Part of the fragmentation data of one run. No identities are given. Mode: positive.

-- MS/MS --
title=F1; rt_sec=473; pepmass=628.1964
idx          Product m/z  abundance
1            223.0647     53
2            225.0419     73
3            267.0049     27
4            285.0070     27
5            297.0864     36
6            299.0619     44
7            355.0734     88
8            356.0688     53
9            371.1053     100
10           429.0860     43

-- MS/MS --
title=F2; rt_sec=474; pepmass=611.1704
idx          Product m/z  abundance
1            223.0658     56
2            225.0435     82
3            267.0044     30
4            285.0115     50
5            299.0641     40
6            355.0695     100
7            357.0659     23
8            371.1029     70
9            372.0956     24
10           609.3630     25

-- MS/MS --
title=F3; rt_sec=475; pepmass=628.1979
idx          Product m/z  abundance
1            207.0323     59
2            223.0686     79
3            225.0464     94
4            226.0455     34
5            266.9985     45
6            299.0639     43
7            355.0742     100
8            371.1006     65
9            372.1066     32
10           445.1192     31

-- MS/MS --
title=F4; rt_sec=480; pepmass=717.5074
idx          Product m/z  abundance
1            81.0302      49
2            108.0873     31
3            117.0895     92
4            175.1366     100
5            177.1216     44
6            186.1218     72
7            215.1525     46
8            505.3322     44
9            563.3823     54
10           621.4268     31

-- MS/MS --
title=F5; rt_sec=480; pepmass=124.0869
idx          Product m/z  abundance
1            83.0644      14
2            98.9564      8
3            101.9484     4
4            102.9422     7
5            115.9650     6
6            116.9745     6
7            117.9789     8
8            124.0888     100

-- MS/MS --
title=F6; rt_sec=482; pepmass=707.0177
idx          Product m/z  abundance
1            87.0450      75
2            99.0821      72
3            108.0865     100
4            115.0739     71
5            117.0897     84
6            137.1058     64
7            166.1254     38
8            175.1316     53
9            233.1751     34
10           365.1417     67

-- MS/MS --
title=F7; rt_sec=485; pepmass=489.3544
idx          Product m/z  abundance
1            83.0845      9
2            120.0935     6
3            177.9380     6
4            186.1426     8
5            197.1169     6
6            233.1154     100
7            234.1215     10
8            365.1491     6
9            487.3509     16
10           489.3546     68

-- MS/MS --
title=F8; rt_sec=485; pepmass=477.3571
idx          Product m/z  abundance
1            121.0583     7
2            147.0805     5
3            154.1221     7
4            163.0803     6
5            296.3045     6
6            413.3273     6
7            414.2203     6
8            475.3266     7
9            475.3768     5
10           477.3581     100

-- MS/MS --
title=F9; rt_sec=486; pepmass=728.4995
idx          Product m/z  abundance
1            115.0748     4
2            117.0918     6
3            175.1349     3
4            337.1075     13
5            338.1071     4
6            447.3048     3
7            505.3366     6
8            679.4603     5
9            725.4100     3
10           728.4979     100

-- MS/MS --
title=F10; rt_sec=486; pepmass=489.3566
idx          Product m/z  abundance
1            91.0560      22
2            99.0437      19
3            138.0092     19
4            159.1193     19
5            165.0888     18
6            233.1121     61
7            234.1256     31
8            329.3170     22
9            487.3231     34
10           489.3569     100

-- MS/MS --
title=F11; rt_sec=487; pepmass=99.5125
idx          Product m/z  abundance
1            78.9275      9
2            78.9975      26
3            84.9444      8
4            86.9405      9
5            88.0046      100
6            97.0099      81

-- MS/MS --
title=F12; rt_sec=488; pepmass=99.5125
idx          Product m/z  abundance
1            78.9991      46
2            80.0473      9
3            88.0048      81
4            89.0059      9
5            97.0094      100
6            98.0069      23

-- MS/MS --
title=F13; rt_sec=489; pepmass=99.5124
idx          Product m/z  abundance
1            78.9983      29
2            79.9976      9
3            85.0933      4
4            88.0044      67
5            89.0107      10
6            97.0104      100
7            97.9531      5

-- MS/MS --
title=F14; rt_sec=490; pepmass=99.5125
idx          Product m/z  abundance
1            88.0045      68
2            89.0026      9
3            97.0102      100
4            98.0080      44

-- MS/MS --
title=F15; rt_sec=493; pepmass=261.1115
idx          Product m/z  abundance
1            115.9644     13
2            117.9605     16
3            121.1017     16
4            164.9723     13
5            204.8936     13
6            208.1376     21
7            233.8991     22
8            242.0552     14
9            243.8837     16
10           261.1127     100

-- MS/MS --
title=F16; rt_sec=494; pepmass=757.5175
idx          Product m/z  abundance
1            81.0331      4
2            99.0805      3
3            115.0732     3
4            117.0905     6
5            137.1053     2
6            447.2910     4
7            561.3515     2
8            563.3376     2
9            622.4091     2
10           757.5160     100

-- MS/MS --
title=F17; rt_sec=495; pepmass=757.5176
idx          Product m/z  abundance
1            117.0914     2
2            215.1440     2
3            235.1542     2
4            273.1644     2
5            329.1931     2
6            503.3194     2
7            545.4181     2
8            675.1048     2
9            679.4710     3
10           757.5196     100

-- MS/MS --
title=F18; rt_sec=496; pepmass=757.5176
idx          Product m/z  abundance
1            107.0840     2
2            175.1328     2
3            186.1303     2
4            389.2483     2
5            447.2998     2
6            505.3341     2
7            563.3650     3
8            622.4182     2
9            679.4549     3
10           757.5178     100

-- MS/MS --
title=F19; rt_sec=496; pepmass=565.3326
idx          Product m/z  abundance
1            282.2781     43
2            299.3004     27
3            300.3135     24
4            309.3208     37
5            310.3103     71
6            311.3226     20
7            325.2042     21
8            327.3423     26
9            563.4086     22
10           565.3401     100

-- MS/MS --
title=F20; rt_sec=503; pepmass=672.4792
idx          Product m/z  abundance
1            87.0438      40
2            97.0672      42
3            99.0822      74
4            108.0867     100
5            115.0745     73
6            117.0914     62
7            137.1092     55
8            233.1757     56
9            447.2928     42
10           563.3806     41

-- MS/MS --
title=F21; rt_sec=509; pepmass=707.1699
idx          Product m/z  abundance
1            117.0978     11
2            223.0723     13
3            225.0435     12
4            227.0412     18
5            268.9984     11
6            291.2453     12
7            365.1446     11
8            371.0983     15
9            445.1338     11
10           707.1705     100

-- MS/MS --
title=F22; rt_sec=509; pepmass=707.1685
idx          Product m/z  abundance
1            131.0845     23
2            133.1015     17
3            209.1158     16
4            225.0465     21
5            267.0029     26
6            358.0637     13
7            365.1359     100
8            375.0901     13
9            704.4993     21
10           707.1666     50

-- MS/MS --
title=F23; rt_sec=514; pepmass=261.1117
idx          Product m/z  abundance
1            115.9648     19
2            117.9632     20
3            118.9717     20
4            142.9925     19
5            230.8961     21
6            235.8869     18
7            238.0005     31
8            239.8814     18
9            243.8406     22
10           261.1127     100

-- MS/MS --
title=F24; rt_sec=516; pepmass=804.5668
idx          Product m/z  abundance
1            81.0316      47
2            99.0795      39
3            117.0913     100
4            175.1316     46
5            186.1246     42
6            389.2585     59
7            447.2963     60
8            505.3368     60
9            563.3794     63
10           621.4232     50

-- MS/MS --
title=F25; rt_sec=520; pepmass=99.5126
idx          Product m/z  abundance
1            78.9992      19
2            88.0049      100
3            89.0026      44
4            97.0102      51
5            98.0082      37

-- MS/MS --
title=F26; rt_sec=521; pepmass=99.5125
idx          Product m/z  abundance
1            78.9990      12
2            79.9963      4
3            80.9697      4
4            82.0629      5
5            83.9973      7
6            88.0044      52
7            89.0026      19
8            94.9735      4
9            97.0096      100
10           98.0071      23

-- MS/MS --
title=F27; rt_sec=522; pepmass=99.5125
idx          Product m/z  abundance
1            77.9339      5
2            78.9976      17
3            79.9959      7
4            84.9940      7
5            88.0040      73
6            89.0014      19
7            92.9480      3
8            96.1039      4
9            97.0100      100
10           98.0083      24

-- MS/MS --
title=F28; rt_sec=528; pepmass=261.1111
idx          Product m/z  abundance
1            115.9630     17
2            126.9641     22
3            148.9570     13
4            179.9774     14
5            202.8604     15
6            209.0164     14
7            210.8871     21
8            228.8907     28
9            230.8663     22
10           261.1120     100

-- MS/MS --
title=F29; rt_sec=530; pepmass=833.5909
idx          Product m/z  abundance
1            99.0800      59
2            117.0912     78
3            157.1044     52
4            157.1215     37
5            186.1251     100
6            215.1450     41
7            447.2946     72
8            505.3352     52
9            563.3783     54
10           621.4191     60

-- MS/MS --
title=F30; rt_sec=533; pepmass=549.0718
idx          Product m/z  abundance
1            87.0446      68
2            99.0807      47
3            108.0866     83
4            115.0753     26
5            117.0927     100
6            137.1094     24
7            167.1151     12
8            175.1332     43
9            233.1759     13
10           251.1828     16

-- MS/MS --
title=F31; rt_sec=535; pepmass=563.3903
idx          Product m/z  abundance
1            117.0915     69
2            175.1378     51
3            215.1433     43
4            310.3128     69
5            371.2430     38
6            389.2493     55
7            447.2918     43
8            505.3284     65
9            525.8509     43
10           561.4117     100

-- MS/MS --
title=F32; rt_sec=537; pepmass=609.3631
idx          Product m/z  abundance
1            95.0898      6
2            97.1004      6
3            165.9011     5
4            199.0963     5
5            265.0532     5
6            306.0496     4
7            497.2217     5
8            589.5336     6
9            607.4544     9
10           609.3593     100

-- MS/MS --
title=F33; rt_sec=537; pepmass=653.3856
idx          Product m/z  abundance
1            125.0966     7
2            170.0570     6
3            257.1396     7
4            271.1228     7
5            337.1061     100
6            338.1079     28
7            401.2265     12
8            411.3636     43
9            412.3714     14
10           653.3889     97

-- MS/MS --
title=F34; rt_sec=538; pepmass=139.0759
idx          Product m/z  abundance
1            97.0616      6
2            116.9718     17
3            128.9696     5
4            133.9756     5
5            139.0776     100

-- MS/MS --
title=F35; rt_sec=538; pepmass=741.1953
idx          Product m/z  abundance
1            149.0464     24
2            225.0421     24
3            239.0951     31
4            281.0533     17
5            299.0634     100
6            300.0651     21
7            359.0302     26
8            415.0367     27
9            429.0920     24
10           503.1094     26

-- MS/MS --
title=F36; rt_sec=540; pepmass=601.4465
idx          Product m/z  abundance
1            81.0713      5
2            121.0980     7
3            145.1041     6
4            317.1700     54
5            345.2006     6
6            411.3617     100
7            412.3711     49
8            598.4647     7
9            599.4408     11
10           601.4421     94

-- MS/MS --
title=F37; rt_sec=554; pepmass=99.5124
idx          Product m/z  abundance
1            78.9978      10
2            82.0635      10
3            84.9417      11
4            88.0039      48
5            91.0088      8
6            97.0095      100
7            98.0052      9

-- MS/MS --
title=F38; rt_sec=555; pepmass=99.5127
idx          Product m/z  abundance
1            77.9327      17
2            83.9957      20
3            88.0054      79
4            89.0013      18
5            97.0092      100

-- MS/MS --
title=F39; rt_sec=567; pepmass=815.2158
idx          Product m/z  abundance
1            149.0453     25
2            167.0582     23
3            239.0971     40
4            285.0106     20
5            299.0630     63
6            300.0602     20
7            355.0708     100
8            356.0752     21
9            359.0258     15
10           415.0408     17

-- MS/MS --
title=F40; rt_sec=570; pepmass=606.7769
idx          Product m/z  abundance
1            87.0440      42
2            99.0811      21
3            108.0864     64
4            115.0755     35
5            117.0913     100
6            137.1066     22
7            157.1230     15
8            175.1337     32
9            227.2012     41
10           233.1765     16

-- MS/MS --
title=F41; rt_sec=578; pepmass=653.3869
idx          Product m/z  abundance
1            108.0877     3
2            141.0918     3
3            151.1128     4
4            211.1010     3
5            315.1813     4
6            337.1061     26
7            338.0930     7
8            621.4148     4
9            649.4059     3
10           653.3898     100

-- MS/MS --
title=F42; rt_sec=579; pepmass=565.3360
idx          Product m/z  abundance
1            119.0876     6
2            123.0463     5
3            184.0737     6
4            237.1140     6
5            262.2555     12
6            282.2841     11
7            299.3037     7
8            310.3156     7
9            562.3849     6
10           565.3361     100

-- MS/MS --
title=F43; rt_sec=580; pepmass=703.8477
idx          Product m/z  abundance
1            87.0430      19
2            99.0791      24
3            108.0862     55
4            117.0928     100
5            137.1069     13
6            175.1349     31
7            233.1780     33
8            234.1826     12
9            291.2188     16
10           365.1483     16

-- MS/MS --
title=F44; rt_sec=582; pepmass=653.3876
idx          Product m/z  abundance
1            95.0852      8
2            111.0790     7
3            151.0916     5
4            160.9731     4
5            192.1222     4
6            337.1084     22
7            338.1151     4
8            403.2559     4
9            447.3000     5
10           653.3861     100

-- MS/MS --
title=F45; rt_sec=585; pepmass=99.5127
idx          Product m/z  abundance
1            79.0004      22
2            88.0059      23
3            97.0089      100
4            98.0036      31

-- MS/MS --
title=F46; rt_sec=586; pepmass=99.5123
idx          Product m/z  abundance
1            78.9986      16
2            88.0040      86
3            97.0103      100
4            98.0012      18

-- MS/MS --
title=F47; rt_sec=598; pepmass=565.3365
idx          Product m/z  abundance
1            153.1330     7
2            197.0867     5
3            214.0811     9
4            264.2732     27
5            282.2812     10
6            311.1469     7
7            312.3114     7
8            546.5286     8
9            562.4530     9
10           565.3367     100

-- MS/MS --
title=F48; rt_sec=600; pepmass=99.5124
idx          Product m/z  abundance
1            76.9351      14
2            80.9401      6
3            88.0036      100
4            89.0029      37
5            97.0094      85
6            98.0039      11

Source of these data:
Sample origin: Homo sapiens
MS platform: maXis
Material: stool
Extract: ethanol extraction
Recent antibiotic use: <1 week
Title: CMI - UVA Fecal Metabolomics 10.11.2018
Keywords: CMI, GNPS, Fecal, Metabolomics
